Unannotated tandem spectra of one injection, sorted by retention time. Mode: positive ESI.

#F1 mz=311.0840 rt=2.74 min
67.0549	44
69.0341	73
70.0658	57
71.0498	46
81.0705	70
91.0549	46
93.0705	63
95.0496	64
95.0859	68
97.0654	46
99.0445	64
99.0809	44
105.0703	55
107.0496	39
107.0859	71
109.0652	68
117.0700	47
119.0859	48
123.0443	53
123.0807	52
125.0600	47
125.0963	100
149.0962	47
151.0388	50
209.1172	39
211.0756	91
275.1987	40
293.1118	40

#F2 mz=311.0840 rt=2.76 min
67.0548	39
69.0343	62
70.0657	39
71.0498	36
79.0548	37
81.0705	65
91.0547	36
93.0703	55
95.0496	55
95.0861	55
97.0654	41
99.0445	57
105.0704	41
107.0858	59
109.0652	57
116.0625	40
117.0702	54
119.0859	36
123.0441	41
123.0807	46
125.0600	40
125.0963	100
137.0598	53
151.0388	38
209.1166	42
211.0757	66
225.0553	42
293.1120	42

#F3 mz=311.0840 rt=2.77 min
67.0548	49
69.0341	73
70.0658	45
71.0498	57
81.0705	66
91.0547	59
93.0704	74
95.0495	70
95.0860	73
97.0652	45
99.0445	77
105.0703	49
107.0858	75
109.0653	76
116.0624	54
117.0700	76
119.0860	55
121.1015	47
123.0441	65
123.0807	65
125.0599	67
125.0963	100
137.0599	65
149.0963	43
151.0390	51
209.1176	55
211.0752	66
241.0857	43

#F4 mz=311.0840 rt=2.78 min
67.0549	50
69.0341	63
71.0498	52
79.0549	49
81.0704	77
91.0547	55
93.0703	69
95.0496	69
95.0860	70
99.0444	65
105.0704	50
107.0497	49
107.0858	65
109.0651	56
116.0624	69
117.0700	99
119.0859	47
123.0442	74
123.0806	71
125.0599	54
125.0963	100
137.0600	60
141.0703	49
151.0390	94
225.0550	65
241.0863	56
293.1119	57
293.1758	48

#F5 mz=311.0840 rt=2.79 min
67.0550	47
69.0341	64
71.0497	39
81.0705	58
91.0546	39
93.0703	52
95.0496	65
95.0861	52
97.0652	42
99.0445	64
107.0496	40
107.0858	71
109.0651	51
116.0624	77
117.0701	100
119.0858	40
123.0443	94
123.0808	62
125.0600	47
125.0963	72
137.0596	40
151.0389	74
209.1173	39
225.0551	62
241.0860	56
269.1164	46
293.1145	77
293.1753	43

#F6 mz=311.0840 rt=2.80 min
67.0549	40
69.0342	56
71.0498	44
81.0704	73
91.0549	53
93.0704	75
95.0496	62
95.0860	66
97.0653	43
99.0445	79
105.0703	45
107.0859	62
109.0651	58
116.0623	86
117.0701	100
119.0860	51
123.0442	89
123.0807	73
125.0963	82
127.1117	44
137.0600	44
151.0392	78
225.0548	71
241.0857	75
269.1176	57
275.2001	51
293.1127	71
293.1746	48

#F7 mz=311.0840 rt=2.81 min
67.0549	52
69.0342	60
71.0497	57
81.0705	64
93.0704	71
95.0496	66
95.0858	54
97.0652	48
99.0444	88
105.0703	62
107.0858	85
109.0653	59
116.0623	64
117.0701	68
119.0858	51
123.0442	57
123.0807	77
125.0600	46
125.0963	100
127.1118	52
135.0802	53
149.0962	54
151.0390	57
189.1279	48
225.0553	50
241.0858	48
275.2001	53
293.1748	46

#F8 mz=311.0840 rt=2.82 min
69.0342	73
71.0498	58
81.0704	55
91.0547	39
93.0704	78
95.0497	51
95.0860	62
97.0652	51
99.0445	87
105.0701	51
107.0858	70
109.0651	63
109.1016	39
117.0700	41
119.0859	49
123.0444	40
123.0806	100
125.0599	54
125.0963	100
127.1120	45
133.1013	44
149.0962	63
155.1066	41
189.1275	66
275.2007	87
293.1376	40
293.1748	45
293.2108	40

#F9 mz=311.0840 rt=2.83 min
67.0549	43
69.0341	70
71.0497	61
81.0704	59
93.0703	64
95.0495	41
95.0859	62
97.0651	40
99.0445	97
105.0703	56
107.0859	74
109.0652	55
109.1014	38
111.0807	42
119.0859	49
121.1014	38
123.0806	100
125.0598	39
125.0962	87
127.1118	44
149.0963	61
155.1062	38
165.1274	38
189.1276	77
275.1658	45
275.2017	83
293.1381	60
293.1766	40

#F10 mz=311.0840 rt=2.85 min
67.0549	38
69.0341	69
71.0498	64
81.0704	66
91.0547	39
93.0704	78
95.0496	39
95.0859	68
97.0652	43
99.0445	100
105.0703	55
107.0858	80
109.0651	74
111.0808	41
119.0857	49
123.0806	86
125.0962	100
127.1118	49
133.1013	39
135.0806	41
149.0962	49
155.1068	43
189.1275	67
209.1179	42
275.1649	44
275.2014	61
293.1376	71
293.1757	47

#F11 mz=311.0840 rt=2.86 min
67.0548	45
69.0342	71
71.0497	59
79.0547	41
81.0705	76
91.0546	40
93.0704	94
95.0494	51
95.0859	65
97.0651	55
99.0444	100
105.0702	61
107.0859	86
109.0651	61
109.1015	45
111.0808	42
119.0855	49
121.1015	44
123.0807	87
125.0598	53
125.0962	95
135.0807	48
137.0600	44
149.0961	57
189.1275	58
275.2009	65
293.1373	93
293.2117	40

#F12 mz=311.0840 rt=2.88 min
67.0549	45
69.0342	70
71.0498	60
79.0549	45
81.0704	77
93.0704	88
95.0496	58
95.0862	72
97.0651	44
99.0446	97
105.0702	56
107.0858	73
109.0651	64
119.0859	55
121.0649	48
123.0807	67
125.0600	44
125.0962	95
131.0854	45
133.1012	46
135.0805	49
137.0597	42
149.0962	42
209.1172	48
275.1651	49
275.1977	46
293.1375	100
293.1752	51

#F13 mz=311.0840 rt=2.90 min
55.0550	39
67.0550	38
69.0341	62
71.0498	53
79.0547	39
81.0704	66
93.0703	74
95.0496	63
95.0860	58
97.0653	56
99.0444	86
105.0703	47
107.0858	75
109.0650	60
109.1013	42
119.0858	50
121.0648	48
123.0805	61
125.0600	50
125.0962	100
127.0756	38
135.0805	43
137.0592	39
149.0963	51
151.0389	38
275.1655	48
293.1377	85
293.1758	47

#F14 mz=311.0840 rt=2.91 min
69.0342	62
71.0498	50
79.0548	35
81.0704	60
93.0704	70
95.0495	52
95.0860	54
97.0653	39
99.0445	69
105.0704	47
107.0859	67
109.0651	63
109.1013	36
119.0858	48
121.0650	45
121.1012	35
123.0807	61
125.0598	49
125.0963	100
133.1011	36
135.0806	55
137.0601	35
149.0964	46
209.1167	36
275.1652	39
293.1378	82
293.1756	55
293.2123	40

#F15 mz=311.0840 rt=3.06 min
69.0342	67
71.0498	52
81.0705	60
93.0703	58
95.0496	61
95.0860	64
97.0653	43
99.0445	84
105.0703	45
107.0859	63
109.0651	83
109.1015	34
123.0806	83
125.0598	48
125.0963	100
135.0805	41
149.0965	35
151.0753	36
153.0909	35
153.1025	41
165.0911	55
166.1227	75
181.0497	99
208.1695	65
267.2175	72
275.1642	84
293.1370	44
293.1758	49

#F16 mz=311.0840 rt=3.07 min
67.0550	48
69.0341	65
71.0498	56
79.0549	42
81.0705	67
93.0704	71
95.0496	54
95.0860	72
99.0445	98
105.0703	46
107.0859	62
109.0652	98
109.1015	51
119.0858	45
123.0806	100
125.0600	50
125.0962	80
135.0809	41
137.0600	43
165.0911	51
166.1228	73
181.0496	56
189.1272	41
208.1696	57
267.2177	67
275.1644	75
275.2004	46
293.1763	50

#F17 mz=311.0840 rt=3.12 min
69.0341	59
71.0498	49
81.0704	54
93.0704	69
95.0496	61
95.0860	58
97.0653	40
99.0444	99
105.0702	49
107.0859	83
109.0652	74
119.0857	42
123.0807	97
125.0599	50
125.0963	94
127.1120	47
135.0807	41
149.0961	45
153.0910	37
165.0909	45
166.1225	37
181.0497	100
189.1276	38
211.0753	66
237.0908	63
275.1645	75
275.2000	45
293.1754	50

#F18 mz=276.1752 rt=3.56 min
107.0495	100
108.0528	83
169.0494	9
170.0530	11
208.8828	6
226.8944	4
252.8728	5

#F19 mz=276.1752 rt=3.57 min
107.0495	100
108.0528	85
169.0496	10
170.0529	11
180.8878	5
208.8832	7
226.8936	6
252.8727	8

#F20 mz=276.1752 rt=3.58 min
99.0446	3
105.0340	5
107.0495	100
108.0529	85
169.0496	10
170.0529	11
180.8881	7
184.1696	5
197.8917	3
208.8831	10
226.8934	8
252.8728	12

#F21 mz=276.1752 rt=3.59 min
59.0500	4
81.0705	3
93.0706	4
95.0495	6
95.0861	5
99.0445	6
105.0339	10
107.0495	100
108.0529	78
149.0598	3
169.0487	9
170.0527	10
171.0860	5
180.0903	6
180.8888	8
184.1697	9
197.8913	4
208.8833	15
226.8936	13
232.1799	3
252.8726	15

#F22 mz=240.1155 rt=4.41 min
59.0499	13
60.0532	5
95.0496	6
96.0529	4
105.0339	92
106.0372	100
163.0753	26
164.0788	88

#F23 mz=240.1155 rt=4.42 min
53.0394	3
59.0499	12
60.0533	4
95.0496	4
96.0529	4
105.0339	89
106.0372	100
163.0755	28
164.0789	91

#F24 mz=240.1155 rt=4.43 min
59.0499	10
60.0532	3
95.0496	5
96.0529	3
105.0339	91
106.0372	100
163.0754	29
164.0788	91

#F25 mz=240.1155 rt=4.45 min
59.0499	12
60.0532	4
95.0496	5
96.0530	4
105.0339	90
106.0372	100
163.0754	30
164.0789	96

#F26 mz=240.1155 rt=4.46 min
59.0499	12
60.0533	4
95.0496	4
96.0530	4
105.0339	89
106.0372	100
163.0754	29
164.0789	91

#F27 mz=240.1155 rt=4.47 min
59.0499	12
60.0533	4
95.0496	5
96.0529	4
105.0339	91
106.0372	100
163.0754	30
164.0788	92

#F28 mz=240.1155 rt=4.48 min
59.0499	18
60.0533	6
95.0496	4
96.0529	3
105.0339	87
106.0372	100
163.0754	29
164.0788	94

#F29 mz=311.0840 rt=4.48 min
55.0550	41
67.0549	57
69.0341	47
79.0548	49
81.0705	87
83.0498	42
91.0548	44
93.0703	76
95.0497	44
95.0860	81
99.0446	44
99.0809	44
105.0703	60
107.0859	97
109.0651	46
109.1016	52
119.0859	61
121.1014	48
123.0807	63
125.0963	100
127.1119	52
133.1013	42
137.0600	42
149.0961	47
155.1067	41
275.2004	78
293.2105	88
311.0875	56

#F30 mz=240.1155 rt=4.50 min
59.0499	54
60.0533	18
95.0495	5
96.0529	3
105.0339	93
106.0372	100
163.0754	29
164.0789	99

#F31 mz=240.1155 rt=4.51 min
59.0499	75
60.0532	22
95.0496	4
96.0529	3
105.0339	89
106.0372	100
163.0754	29
164.0788	94

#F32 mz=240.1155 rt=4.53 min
57.0343	4
59.0499	98
60.0533	30
95.0496	4
105.0339	83
106.0372	94
117.0912	3
118.0946	3
163.0755	32
164.0789	100

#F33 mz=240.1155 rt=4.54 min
57.0343	4
59.0499	98
60.0532	32
95.0496	4
96.0528	3
105.0339	83
106.0372	95
117.0912	4
118.0947	3
163.0754	30
164.0788	100

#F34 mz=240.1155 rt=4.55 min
57.0342	4
59.0499	91
60.0532	29
95.0496	3
96.0528	3
105.0339	80
106.0372	90
117.0913	3
118.0946	3
163.0754	32
164.0788	100

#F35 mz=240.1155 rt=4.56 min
57.0343	4
59.0499	88
60.0532	28
95.0496	4
105.0339	84
106.0372	95
117.0913	4
163.0754	33
164.0788	100

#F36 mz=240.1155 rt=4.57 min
57.0343	3
59.0499	82
60.0533	25
95.0496	5
96.0530	4
105.0339	82
106.0372	97
163.0754	33
164.0788	100

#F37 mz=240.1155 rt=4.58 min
57.0343	3
59.0499	78
60.0532	23
95.0495	5
96.0530	3
105.0339	84
106.0372	90
163.0754	32
164.0788	100

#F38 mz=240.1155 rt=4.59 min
59.0499	80
60.0533	25
95.0496	5
96.0528	4
105.0339	82
106.0372	95
163.0754	32
164.0788	100

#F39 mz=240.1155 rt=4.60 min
57.0343	4
59.0499	82
60.0532	23
95.0496	5
96.0529	3
105.0339	88
106.0372	98
118.0947	3
163.0753	33
164.0788	100
222.1483	5

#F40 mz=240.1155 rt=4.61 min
53.0394	3
57.0343	3
59.0499	85
60.0533	23
95.0495	5
96.0530	4
105.0339	85
106.0372	96
117.0911	4
163.0753	29
164.0788	100
222.1484	8

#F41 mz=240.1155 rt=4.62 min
57.0343	4
59.0499	75
60.0533	21
95.0494	5
96.0529	3
105.0339	84
106.0372	94
118.0946	3
163.0753	31
164.0788	100
222.1487	9

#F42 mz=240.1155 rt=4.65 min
57.0343	3
59.0499	76
60.0533	23
95.0494	6
96.0530	3
105.0339	95
106.0372	100
163.0754	35
164.0788	98
222.1487	5

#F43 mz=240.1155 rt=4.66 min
57.0343	3
59.0499	72
60.0533	22
95.0495	6
96.0529	3
105.0339	81
106.0372	96
163.0753	29
164.0788	100
222.1208	5
222.1477	7

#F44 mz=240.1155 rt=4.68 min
53.0394	3
59.0499	70
60.0532	20
79.0548	3
86.0606	3
95.0495	8
95.0861	3
96.0529	4
105.0339	91
106.0372	97
154.1229	5
163.0755	30
164.0789	100
194.1546	4
222.1194	4
222.1496	15

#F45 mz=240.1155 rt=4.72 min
53.0393	4
57.0343	4
59.0499	70
60.0532	25
79.0548	3
81.0704	4
86.0606	3
95.0496	6
95.0858	4
96.0529	4
105.0339	88
106.0372	100
114.0917	4
154.0936	3
154.1224	6
163.0754	32
164.0789	99
194.1547	6
222.1486	15

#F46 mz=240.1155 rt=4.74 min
57.0342	3
59.0499	65
60.0532	19
67.0550	3
81.0704	4
95.0495	6
96.0530	5
96.0894	3
105.0339	87
106.0372	97
109.1017	3
114.0915	4
163.0755	33
164.0789	100
222.1500	4

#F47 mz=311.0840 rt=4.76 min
55.0551	41
67.0549	66
69.0342	43
71.0498	49
79.0548	42
81.0704	83
93.0703	69
95.0496	41
95.0860	90
97.0653	47
99.0445	52
99.0809	41
105.0703	63
107.0859	80
109.0651	47
109.1015	52
111.0807	40
119.0857	46
121.1015	46
123.0808	100
125.0963	81
127.1119	44
137.0598	46
149.0962	47
275.1646	46
275.2007	77
293.1747	50
293.2110	83

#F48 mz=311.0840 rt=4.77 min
55.0550	51
67.0549	71
69.0341	48
71.0498	53
79.0548	61
81.0705	96
93.0703	95
95.0496	49
95.0860	93
97.0653	46
99.0444	60
99.0809	47
105.0703	70
107.0859	100
109.0652	50
109.1016	63
119.0858	71
121.1015	49
123.0807	87
125.0963	93
127.1119	55
133.1014	49
137.0599	49
149.0966	46
275.2003	91
293.1746	58
293.2106	81
311.0877	53

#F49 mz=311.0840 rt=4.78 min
55.0550	44
67.0549	59
69.0342	42
71.0498	48
79.0549	45
81.0704	84
93.0704	74
95.0495	42
95.0860	91
97.0652	43
99.0446	48
99.0810	47
105.0703	65
107.0860	87
109.0651	51
109.1016	45
119.0858	49
121.1015	43
123.0807	82
125.0599	43
125.0963	100
127.1120	58
137.0600	49
155.1068	45
275.2001	77
293.1744	67
293.2105	94
311.0876	46

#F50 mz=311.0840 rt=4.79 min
55.0550	53
67.0549	69
69.0706	41
71.0498	51
79.0548	51
81.0704	89
91.0548	43
93.0703	88
95.0860	93
99.0445	47
99.0810	40
105.0702	57
107.0859	100
109.0651	49
109.1014	57
119.0858	55
121.1015	45
123.0807	77
125.0963	91
127.1120	61
133.1014	47
137.0599	47
149.0961	46
155.1065	48
275.2003	92
293.1745	61
293.2109	91
311.0879	44

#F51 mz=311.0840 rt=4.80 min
55.0550	45
67.0549	71
69.0342	44
69.0705	39
71.0498	49
79.0548	60
81.0704	89
91.0546	38
93.0704	80
95.0496	43
95.0860	100
99.0445	45
99.0809	45
105.0702	55
107.0859	87
109.0652	51
109.1015	54
119.0858	47
121.1014	37
123.0806	71
125.0963	82
127.1118	62
133.1015	42
149.0962	42
155.1066	47
275.2006	97
293.1748	49
293.2109	82

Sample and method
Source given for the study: chemicals
Acquired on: Q Exactive Plus
Preparation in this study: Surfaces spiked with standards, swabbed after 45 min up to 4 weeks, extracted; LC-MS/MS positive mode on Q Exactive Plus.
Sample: setting: Bench surface; dose: 1 uM; material: phenylacetyl L-glutamine; time: 10080 min
Project: Swabbing Project Massive Documents data
